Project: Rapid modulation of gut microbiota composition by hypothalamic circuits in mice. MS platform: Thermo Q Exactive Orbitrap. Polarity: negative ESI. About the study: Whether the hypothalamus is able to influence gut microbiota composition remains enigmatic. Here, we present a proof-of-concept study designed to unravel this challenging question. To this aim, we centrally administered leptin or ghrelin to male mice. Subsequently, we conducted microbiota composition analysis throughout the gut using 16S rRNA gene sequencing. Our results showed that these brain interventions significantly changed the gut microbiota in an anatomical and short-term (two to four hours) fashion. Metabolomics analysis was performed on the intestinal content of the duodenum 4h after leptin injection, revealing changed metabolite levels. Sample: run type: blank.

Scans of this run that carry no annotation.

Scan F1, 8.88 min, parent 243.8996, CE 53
peaks:
  61.9884: 100
  117.8575: 5
  209.0666: 4
  69.8967: 4

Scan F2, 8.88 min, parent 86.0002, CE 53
peaks:
  86.0001: 100
  66.6017: 14
  78.8537: 14
  68.8345: 11

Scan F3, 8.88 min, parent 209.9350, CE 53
peaks:
  91.9910: 100
  95.3382: 61
  87.4135: 61
  66.8455: 58
  74.9573: 56
  100.3677: 55
  62.6985: 52
  56.2404: 51
  67.4488: 51
  59.8407: 49

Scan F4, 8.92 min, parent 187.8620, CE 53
peaks:
  61.9883: 100
  141.8695: 71
  159.8801: 44
  187.8621: 8

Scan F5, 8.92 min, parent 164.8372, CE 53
peaks:
  164.8375: 100
  153.0694: 2
  109.3324: 2
  121.1003: 2
  51.3694: 2
  50.3879: 2
  58.4309: 2

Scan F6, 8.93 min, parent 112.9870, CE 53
peaks:
  68.9959: 100

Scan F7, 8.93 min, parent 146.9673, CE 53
peaks:
  61.9884: 100

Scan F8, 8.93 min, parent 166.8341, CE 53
peaks:
  166.8345: 100
  68.9960: 32
  91.9906: 18
  149.8766: 14

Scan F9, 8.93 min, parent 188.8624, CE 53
peaks:
  61.9883: 100
  142.8699: 26
  160.8804: 23
  62.9854: 11
  124.8926: 8
  91.9924: 6

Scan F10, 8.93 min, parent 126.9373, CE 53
peaks:
  82.9465: 100
  114.9517: 20
  91.9930: 19
  61.0460: 15
  90.0209: 15

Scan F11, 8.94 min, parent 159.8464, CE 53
peaks:
  141.8695: 100
  61.9883: 39
  159.8462: 14
  91.9925: 10
  60.9465: 6

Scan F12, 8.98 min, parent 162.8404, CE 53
peaks:
  162.8405: 100
  61.9884: 4
  91.9886: 1

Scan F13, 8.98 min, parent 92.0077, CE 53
peaks:
  86.6703: 100
  73.4385: 75
  54.8330: 72
  51.1865: 71

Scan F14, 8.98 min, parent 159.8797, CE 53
peaks:
  141.8694: 100
  159.8801: 85
  61.9884: 41
  91.9884: 10
  139.9890: 8
  61.0491: 6

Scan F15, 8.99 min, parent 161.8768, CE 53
peaks:
  143.8662: 100
  161.8774: 73
  109.0041: 14
  66.0752: 11

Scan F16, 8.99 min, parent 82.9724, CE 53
peaks:
  57.1279: 100

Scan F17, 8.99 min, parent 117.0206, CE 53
peaks:
  73.0296: 100
  99.9271: 60
  99.2466: 23
  82.4438: 21
  85.2643: 20
  74.3810: 17
  76.5597: 17
  54.3361: 17

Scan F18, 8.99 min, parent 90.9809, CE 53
peaks:
  62.8355: 100
  51.0392: 97

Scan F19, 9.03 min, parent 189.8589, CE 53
peaks:
  61.9883: 100
  143.8666: 66
  161.8771: 45
  189.8592: 8

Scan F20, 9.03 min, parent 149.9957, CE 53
peaks:
  149.9962: 100
  106.0059: 95
  91.9899: 80
  115.1070: 56
  106.1034: 56
  50.9118: 46
  76.9449: 45

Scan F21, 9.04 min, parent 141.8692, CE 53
peaks:
  105.5968: 100
  101.7302: 98
  97.6638: 91
  112.5374: 89
  111.3765: 86
  59.4904: 85
  98.9584: 84
  80.1900: 81
  67.6173: 79
  61.1674: 77
  50.8442: 72
  51.2644: 66

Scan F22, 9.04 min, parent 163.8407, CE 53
peaks:
  163.8418: 100
  66.0099: 64
  145.8633: 39
  115.0379: 33
  91.9921: 30
  81.9421: 25

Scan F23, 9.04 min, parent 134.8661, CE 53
peaks:
  134.8670: 100
  92.0263: 30
  65.0147: 15
  66.0102: 7

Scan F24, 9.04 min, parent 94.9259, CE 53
peaks:
  91.9904: 100
  94.9258: 94
  68.1625: 56
  76.9706: 51
  92.5767: 51
  80.7614: 49
  72.3260: 47
  52.5062: 45
  51.8914: 42

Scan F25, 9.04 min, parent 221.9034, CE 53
peaks:
  91.9902: 100
  118.9012: 87
  99.9270: 87
  95.0101: 47

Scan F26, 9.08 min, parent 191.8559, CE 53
peaks:
  61.9884: 100
  145.8634: 50
  163.8743: 45
  131.7393: 23
  120.6522: 23
  145.6168: 22
  93.2146: 22
  86.6927: 22
  56.3743: 21
  68.4874: 20

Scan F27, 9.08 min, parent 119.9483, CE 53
peaks:
  61.9883: 100
  91.9930: 12
  91.9879: 5
  77.1066: 4

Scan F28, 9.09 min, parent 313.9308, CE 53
peaks:
  61.9883: 100

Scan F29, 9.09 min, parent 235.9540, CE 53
peaks:
  61.9884: 100
  91.9902: 8

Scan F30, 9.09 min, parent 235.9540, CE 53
peaks:
  61.9883: 100
  63.9926: 9
  91.9894: 7
  179.8958: 4
  154.1201: 4

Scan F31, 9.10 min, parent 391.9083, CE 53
peaks:
  61.9884: 100
  274.8802: 50
  91.9925: 26
  207.9224: 11
  71.9963: 10
  289.8018: 9
  354.1456: 9
  219.8745: 9
  118.8577: 9
  214.9129: 9
  160.9468: 7

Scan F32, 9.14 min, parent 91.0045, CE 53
peaks:
  66.3891: 100
  68.1681: 80
  54.6180: 74

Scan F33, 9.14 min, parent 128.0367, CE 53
peaks:
  128.0370: 100
  91.9904: 10
  85.6366: 8
  109.6684: 7
  50.3807: 7

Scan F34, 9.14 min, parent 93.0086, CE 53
peaks:
  93.0101: 100
  65.0146: 61
  78.3797: 32

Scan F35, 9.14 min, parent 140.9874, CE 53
peaks:
  76.9705: 100
  103.0574: 95
  67.0879: 72
  71.9267: 68

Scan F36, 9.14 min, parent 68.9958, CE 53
peaks:
  61.5368: 100
  67.0231: 95
  59.5229: 94
  65.3580: 91
  61.4122: 88

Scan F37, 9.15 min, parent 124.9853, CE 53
peaks:
  61.9883: 100
  112.5332: 6

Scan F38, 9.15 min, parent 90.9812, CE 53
peaks:
  76.0466: 100
  51.9283: 97
  87.1014: 93
  71.9875: 93
  51.9259: 90
  65.9823: 86
  81.0482: 85
  52.0605: 78
  61.9060: 77
  57.0589: 76
  52.0791: 74
  61.0265: 72

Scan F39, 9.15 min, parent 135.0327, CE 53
peaks:
  92.0262: 100
  135.0329: 80
  65.0145: 47
  89.0253: 38

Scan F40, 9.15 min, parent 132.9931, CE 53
peaks:
  68.9959: 100
  96.9861: 17
  62.0871: 15

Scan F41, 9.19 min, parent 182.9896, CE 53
peaks:
  68.9958: 100
  112.9871: 27

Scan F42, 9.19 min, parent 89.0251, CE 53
peaks:
  89.0252: 100
  60.6477: 6
  83.1081: 6
  78.2915: 5
  63.3857: 4
  51.4107: 4

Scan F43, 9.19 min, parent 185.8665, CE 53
peaks:
  61.9884: 100
  139.8743: 59
  157.8844: 43
  57.9757: 7
  160.1636: 6
  75.0483: 5
  67.0934: 5

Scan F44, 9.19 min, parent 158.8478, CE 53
peaks:
  158.8478: 100
  125.8803: 11
  91.9915: 10
  156.7424: 10
  65.6702: 10
  68.5019: 9
  54.7653: 8

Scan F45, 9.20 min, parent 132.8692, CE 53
peaks:
  132.8694: 100
  68.9959: 44
  51.9252: 6
  66.1071: 6

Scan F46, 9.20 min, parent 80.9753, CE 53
peaks:
  72.0177: 100
  62.4938: 82
  51.1967: 81
  59.1485: 72

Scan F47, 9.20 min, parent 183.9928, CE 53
peaks:
  68.9959: 100
  69.9992: 62
  113.9907: 26
  57.9755: 11

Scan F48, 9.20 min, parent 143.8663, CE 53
peaks:
  82.1717: 100
  143.8657: 88
  105.1406: 78
  91.9923: 76
  50.6296: 72

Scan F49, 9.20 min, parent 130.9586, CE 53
peaks:
  91.9906: 100
  61.9883: 87
  92.6665: 85
  73.9389: 73
  54.2864: 67
  87.5948: 66

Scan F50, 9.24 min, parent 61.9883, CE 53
peaks:
  61.9884: 100

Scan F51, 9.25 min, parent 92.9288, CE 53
peaks:
  92.9290: 100
  65.0145: 34
  62.9507: 26
  52.0241: 22

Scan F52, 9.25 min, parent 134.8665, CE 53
peaks:
  134.8669: 100
  92.0263: 35
  65.0146: 11
  66.0099: 7

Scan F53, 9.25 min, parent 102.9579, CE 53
peaks:
  61.9886: 100
  59.0138: 55
  92.0653: 53
  55.9570: 51

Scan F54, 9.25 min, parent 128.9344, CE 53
peaks:
  84.9438: 100
  91.9900: 29
  102.1928: 21
  71.4933: 21
  61.7158: 18
  99.9283: 17
  108.7179: 17
  64.6850: 16

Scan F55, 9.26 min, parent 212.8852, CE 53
peaks:
  120.9003: 100
  61.9883: 87
  92.0318: 24
  58.9002: 16

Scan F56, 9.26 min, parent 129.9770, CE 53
peaks:
  61.9884: 100
  65.0242: 8
  94.3058: 6
  92.3011: 6
  63.8153: 6
  61.0609: 6

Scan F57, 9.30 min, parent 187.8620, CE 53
peaks:
  61.9883: 100
  141.8694: 72
  159.8800: 46
  187.8622: 9

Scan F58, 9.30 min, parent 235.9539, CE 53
peaks:
  61.9884: 100

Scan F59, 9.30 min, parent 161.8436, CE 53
peaks:
  143.8663: 100
  161.8441: 64
  91.9924: 29
  77.9955: 14

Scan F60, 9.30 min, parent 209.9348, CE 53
peaks:
  155.9487: 100
  61.9886: 88
  152.1181: 78
  76.9418: 69
  122.8444: 68

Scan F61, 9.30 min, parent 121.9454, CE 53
peaks:
  61.9883: 100
  91.9925: 6
  90.4106: 5

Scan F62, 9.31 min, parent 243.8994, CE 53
peaks:
  61.9883: 100
  91.9930: 10
  91.9878: 5
  110.9287: 5

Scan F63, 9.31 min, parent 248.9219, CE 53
peaks:
  99.9268: 100
  61.9883: 32
  79.5407: 20
  90.2382: 19
  217.5034: 18
  51.9991: 17
  66.7502: 17
  233.3385: 16
  92.3928: 16

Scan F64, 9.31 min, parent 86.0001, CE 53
peaks:
  86.0002: 100
  66.2036: 11
  51.7161: 11
  50.3961: 9

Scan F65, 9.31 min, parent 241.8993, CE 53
peaks:
  103.9214: 100
  61.9885: 34
  91.9896: 9
  137.0030: 6
  118.0145: 6
  171.8860: 6
  171.8702: 6
  218.9376: 5
  69.9837: 4

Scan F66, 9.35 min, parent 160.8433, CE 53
peaks:
  160.8434: 100
  91.9901: 1
  127.8701: 1
  150.0582: 1
  103.1315: 1

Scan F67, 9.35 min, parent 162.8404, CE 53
peaks:
  162.8405: 100
  61.9884: 2
  99.8839: 1

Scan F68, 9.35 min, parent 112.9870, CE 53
peaks:
  68.9959: 100
  112.9872: 5

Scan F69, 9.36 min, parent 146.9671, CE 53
peaks:
  61.9884: 100

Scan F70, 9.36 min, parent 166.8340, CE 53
peaks:
  166.8347: 100
  91.9935: 40
  91.9885: 39
  68.9960: 35
  121.0183: 20

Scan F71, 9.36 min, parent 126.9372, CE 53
peaks:
  82.9466: 100
  91.9916: 29
  121.9597: 17

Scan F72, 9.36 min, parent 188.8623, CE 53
peaks:
  61.9883: 100
  142.8696: 36
  160.8803: 21
  91.9911: 11
  62.9853: 9
  124.8936: 8
  180.8543: 7
  129.8491: 6

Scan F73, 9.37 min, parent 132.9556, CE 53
peaks:
  68.9959: 100
  71.0140: 30
  112.9873: 19
  130.1457: 19
  100.0942: 18

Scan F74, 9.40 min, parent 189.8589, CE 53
peaks:
  61.9883: 100
  143.8665: 60
  161.8771: 41
  189.8592: 6

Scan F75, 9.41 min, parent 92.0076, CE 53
peaks:
  67.0823: 100
  78.3160: 88
  69.8042: 84

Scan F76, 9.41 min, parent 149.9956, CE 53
peaks:
  149.9960: 100
  106.0061: 75
  91.9934: 63
  67.9542: 43

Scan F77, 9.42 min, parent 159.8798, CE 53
peaks:
  141.8695: 100
  159.8798: 80
  61.9883: 59
  91.9884: 15
  91.9935: 10
  136.1693: 8
  51.9630: 7

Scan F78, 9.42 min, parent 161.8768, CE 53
peaks:
  143.8661: 100
  161.8769: 80
  146.0038: 14
  91.9908: 13
  127.9790: 13
  54.0121: 12

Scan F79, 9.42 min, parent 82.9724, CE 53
peaks:
  61.9278: 100
  51.3624: 84

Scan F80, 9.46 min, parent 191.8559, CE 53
peaks:
  61.9883: 100
  145.8636: 54
  163.8745: 42
  191.8566: 8
  91.9924: 5
  66.0098: 4

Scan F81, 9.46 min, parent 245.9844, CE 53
peaks:
  61.9884: 100

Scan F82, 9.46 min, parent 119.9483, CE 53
peaks:
  61.9883: 100

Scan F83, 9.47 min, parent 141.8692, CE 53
peaks:
  91.9910: 100
  141.8694: 51
  91.5563: 35
  67.1956: 35
  75.6559: 34
  82.9994: 34
  75.6847: 32
  53.7138: 29

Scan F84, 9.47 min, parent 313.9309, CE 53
peaks:
  61.9883: 100
  230.1896: 6
  91.9904: 6
  52.0590: 5

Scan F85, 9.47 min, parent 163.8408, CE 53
peaks:
  66.0099: 100
  163.8408: 70
  72.0018: 33

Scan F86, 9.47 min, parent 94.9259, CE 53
peaks:
  94.9260: 100
  91.9911: 85
  58.1308: 78
  92.3769: 69
  73.7610: 67
  60.4826: 66
  60.1448: 63
  50.2126: 53

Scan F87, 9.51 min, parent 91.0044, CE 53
peaks:
  75.2713: 100
  57.6212: 93

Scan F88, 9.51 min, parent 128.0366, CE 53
peaks:
  128.0368: 100
  91.9921: 19
  55.8940: 7
  52.2351: 7

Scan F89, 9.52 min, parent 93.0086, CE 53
peaks:
  93.0102: 100
  65.0146: 46
  85.3104: 31
  66.1908: 30

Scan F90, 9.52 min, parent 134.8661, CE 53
peaks:
  134.8667: 100
  92.0262: 29
  65.0147: 11
  91.9889: 8
  91.9939: 7

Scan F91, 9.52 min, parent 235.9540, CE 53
peaks:
  61.9883: 100
  91.9900: 13
  115.8843: 6
  129.0291: 5
